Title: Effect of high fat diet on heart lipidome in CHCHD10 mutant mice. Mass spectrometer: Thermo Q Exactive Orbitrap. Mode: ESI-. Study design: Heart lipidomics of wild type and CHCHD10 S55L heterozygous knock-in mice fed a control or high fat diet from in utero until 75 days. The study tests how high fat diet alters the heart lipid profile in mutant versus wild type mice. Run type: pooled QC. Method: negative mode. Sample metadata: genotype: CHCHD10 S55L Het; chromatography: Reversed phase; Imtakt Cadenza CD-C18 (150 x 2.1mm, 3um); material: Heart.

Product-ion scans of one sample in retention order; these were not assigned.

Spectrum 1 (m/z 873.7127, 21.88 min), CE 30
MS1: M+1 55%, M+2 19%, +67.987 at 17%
strong (>30%): 78.9590 168.0434 813.6867
medium (5-30%): 61.9879 71.0133 105.0287 119.0343 152.9970 367.3584 779.5165 827.6782 833.3118

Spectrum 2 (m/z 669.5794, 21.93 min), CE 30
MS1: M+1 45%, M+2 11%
strong (>30%): 61.9880

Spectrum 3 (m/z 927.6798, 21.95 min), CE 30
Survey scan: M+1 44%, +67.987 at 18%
strong (>30%): 112.9859
medium (5-30%): 135.9574 284.9171 400.3062 656.1863

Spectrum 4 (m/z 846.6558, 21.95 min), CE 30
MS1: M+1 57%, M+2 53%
strong (>30%): 78.9590 168.0435 786.6520
medium (5-30%): 61.9882 93.9262 257.9368 308.2264 361.0184 627.8983 717.8394

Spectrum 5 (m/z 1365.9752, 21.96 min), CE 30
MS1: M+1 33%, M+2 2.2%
strong (>30%): 54.1421 55.6928 64.3823 67.3648 91.8054 91.8100 100.3914 361.2116 752.2458

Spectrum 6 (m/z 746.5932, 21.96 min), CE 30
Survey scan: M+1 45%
strong (>30%): 68.9956 112.9855
medium (5-30%): 283.2633
weak (<5%): 65.0909 143.9610 144.8139 172.9354

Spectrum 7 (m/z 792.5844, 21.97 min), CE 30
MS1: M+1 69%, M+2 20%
strong (>30%): 115.9207 158.9752
medium (5-30%): 125.0970
weak (<5%): 100.9335 283.2637 398.2759

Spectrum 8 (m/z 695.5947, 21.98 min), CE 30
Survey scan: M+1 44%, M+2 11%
strong (>30%): 61.9881

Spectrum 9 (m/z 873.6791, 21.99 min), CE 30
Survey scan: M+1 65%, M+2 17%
strong (>30%): 61.9881 78.9590 168.0430 813.6871

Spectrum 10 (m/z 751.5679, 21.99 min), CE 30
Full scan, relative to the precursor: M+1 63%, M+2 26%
strong (>30%): 115.9208 158.9756
weak (<5%): 100.9339

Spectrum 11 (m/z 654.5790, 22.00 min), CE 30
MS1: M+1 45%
strong (>30%): 61.9880

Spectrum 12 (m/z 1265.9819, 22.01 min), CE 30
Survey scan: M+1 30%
strong (>30%): 91.8049 91.8109
medium (5-30%): 51.8451 55.6007 67.4782 69.4340 97.3647 120.9745 142.6656 166.6479 557.1003

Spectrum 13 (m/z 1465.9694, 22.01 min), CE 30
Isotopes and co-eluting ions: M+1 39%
strong (>30%): 172.9736 199.1696 225.1141 235.8691 237.7536 268.7757 288.8534 451.1910 481.0390 757.5093

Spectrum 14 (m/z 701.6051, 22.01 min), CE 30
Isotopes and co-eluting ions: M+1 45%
strong (>30%): 61.9881
medium (5-30%): 448.0187 514.1629
weak (<5%): 60.9746

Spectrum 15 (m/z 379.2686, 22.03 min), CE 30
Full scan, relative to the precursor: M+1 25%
strong (>30%): 311.1694
medium (5-30%): 51.0068 85.1212 107.8618 175.7876 254.8162 262.0177 333.2636

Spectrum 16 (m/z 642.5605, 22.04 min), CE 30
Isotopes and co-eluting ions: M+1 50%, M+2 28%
strong (>30%): 142.1554 192.2284 336.8569 357.3313

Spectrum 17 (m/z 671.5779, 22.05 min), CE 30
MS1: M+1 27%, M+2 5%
strong (>30%): 61.9881
medium (5-30%): 110.0656 116.8452 129.9049 134.8714 168.9760 251.2839

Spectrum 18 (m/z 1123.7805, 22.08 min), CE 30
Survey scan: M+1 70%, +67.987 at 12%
strong (>30%): 271.2813 283.2639 303.2337 352.9610 576.2390 677.0430
medium (5-30%): 78.9587

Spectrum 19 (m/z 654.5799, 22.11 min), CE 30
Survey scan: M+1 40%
strong (>30%): 61.9881
medium (5-30%): 63.9923

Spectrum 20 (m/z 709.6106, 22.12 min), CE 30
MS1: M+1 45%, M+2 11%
strong (>30%): 61.9881

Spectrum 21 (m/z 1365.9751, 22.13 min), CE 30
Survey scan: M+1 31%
strong (>30%): 302.1783 336.2861 918.9316 1339.7239

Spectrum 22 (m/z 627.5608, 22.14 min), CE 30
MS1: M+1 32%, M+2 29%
strong (>30%): 61.9881
medium (5-30%): 157.9901 274.9886 353.8096

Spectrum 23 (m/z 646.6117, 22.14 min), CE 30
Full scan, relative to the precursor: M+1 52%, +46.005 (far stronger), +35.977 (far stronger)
strong (>30%): 390.3739 646.6146
medium (5-30%): 61.9882 103.0414 234.0267 237.2217 347.3318 607.7746 616.6028

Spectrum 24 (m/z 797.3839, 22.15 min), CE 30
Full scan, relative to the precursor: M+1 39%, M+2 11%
strong (>30%): 61.9881
medium (5-30%): 200.7937 345.4232 506.9679
weak (<5%): 58.9301

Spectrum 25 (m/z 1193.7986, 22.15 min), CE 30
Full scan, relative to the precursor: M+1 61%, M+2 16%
strong (>30%): 152.9955
medium (5-30%): 56.0701 60.0200 78.9590 81.9888 93.0545 168.0882 283.2639 369.1321 397.3040 525.1740 864.0414 1120.0955

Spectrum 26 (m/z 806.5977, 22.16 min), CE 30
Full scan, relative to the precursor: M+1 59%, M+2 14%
strong (>30%): 115.9207 158.9754
weak (<5%): 100.9331

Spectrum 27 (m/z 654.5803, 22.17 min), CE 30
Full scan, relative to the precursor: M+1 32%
strong (>30%): 61.9881

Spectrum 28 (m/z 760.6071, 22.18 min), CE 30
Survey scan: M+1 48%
strong (>30%): 68.9956 112.9857
medium (5-30%): 139.0072
weak (<5%): 276.9045 466.3221

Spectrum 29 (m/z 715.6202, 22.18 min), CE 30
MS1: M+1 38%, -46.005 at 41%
strong (>30%): 61.9881
weak (<5%): 55.0725 146.0945

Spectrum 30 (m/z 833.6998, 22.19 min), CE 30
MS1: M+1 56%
strong (>30%): 186.0772
medium (5-30%): 142.0873 282.2529 330.8872
weak (<5%): 51.9586 124.0765 240.7448 636.3975
